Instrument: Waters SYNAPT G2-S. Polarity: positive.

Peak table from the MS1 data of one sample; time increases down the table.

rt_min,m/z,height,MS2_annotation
4.28,446.087,2.2e3,
4.28,145.103,2.1e3,
4.28,171.082,2.1e3,
4.28,165.128,2.0e3,
4.28,159.118,1.9e3,
4.28,147.118,1.8e3,
4.28,143.086,1.8e3,
4.34,293.147,4.3e5,
4.34,271.166,1.5e5,
4.34,130.051,2.8e4,
4.34,129.067,1.5e4,
4.34,125.097,1.4e4,
4.34,147.078,1.4e4,
4.34,315.130,9.5e3,
4.34,295.152,6.6e3,
4.34,403.091,4.8e3,
4.34,142.124,4.3e3,
4.34,355.174,3.8e3,
4.34,445.149,2.7e3,
4.40,429.174,3.8e4,C18H30NaO10+
4.40,223.074,4.0e3,
4.40,354.229,2.5e3,
4.40,451.156,1.9e3,
4.48,286.202,3.3e3,
4.48,253.142,2.7e3,
4.54,193.063,2.7e4,
4.54,293.139,1.1e4,
4.54,328.213,7.7e3,
4.61,163.076,2.0e3,
4.67,137.988,5.0e3,
4.75,330.228,1.5e4,
4.87,452.192,1.2e4,
4.87,268.911,4.4e3,
4.87,167.071,2.1e3,
4.94,303.087,1.7e5,
4.94,501.101,7.1e4,C22H22NaO12+
4.94,325.068,1.6e4,
4.94,532.030,8.4e3,
4.94,517.068,5.5e3,
4.94,177.056,5.5e3,
4.94,153.019,5.4e3,
4.94,199.022,3.9e3,
4.94,523.082,3.5e3,
4.94,461.108,3.4e3,
4.94,385.148,2.8e3,
4.94,341.034,2.7e3,
4.94,171.022,2.6e3,
4.94,179.035,2.5e3,
5.00,286.202,1.4e6,
5.00,267.121,3.0e4,
5.00,450.177,1.7e4,C22H28NO9+
5.00,249.111,5.4e3,
5.00,308.183,5.2e3,
5.00,151.076,3.7e3,
5.00,233.076,3.5e3,
5.00,209.118,2.6e3,
5.00,125.097,2.3e3,
5.00,289.103,1.9e3,
5.08,297.168,4.8e3,
5.08,181.086,2.5e3,
5.08,409.183,1.8e3,
5.14,195.913,5.0e3,
5.14,190.934,4.6e3,
5.14,208.945,2.1e3,
5.22,243.121,5.4e3,
5.27,363.105,3.3e3,
5.33,463.158,7.6e4,C21H28NaO10+
5.33,151.076,1.9e4,C9H11O2+
5.33,240.065,8.0e3,
5.33,247.133,6.8e3,
5.33,113.965,4.5e3,
5.33,265.143,3.9e3,
5.33,485.140,3.2e3,
5.33,191.941,1.7e3,
5.41,328.212,3.2e3,
5.47,341.121,3.1e3,
5.55,509.275,2.5e3,
5.60,286.202,2.9e4,
5.60,308.185,8.0e3,
5.60,371.168,7.2e3,
5.60,267.122,2.4e3,
5.60,245.895,2.0e3,
5.60,249.112,1.9e3,
5.74,310.201,5.1e4,
5.80,369.152,1.3e4,
5.80,409.183,1.9e3,
5.88,303.087,2.4e4,
5.88,565.262,2.4e4,
5.88,341.121,4.5e3,
5.88,298.201,1.9e3,
5.93,330.228,1.1e5,
5.93,288.217,2.2e4,
5.93,450.177,2.0e4,
5.93,469.205,2.0e4,
5.93,463.158,1.2e4,
5.93,295.206,6.0e3,
5.93,269.136,5.8e3,
5.93,423.165,4.1e3,
5.93,389.230,2.8e3,
5.93,633.336,2.8e3,
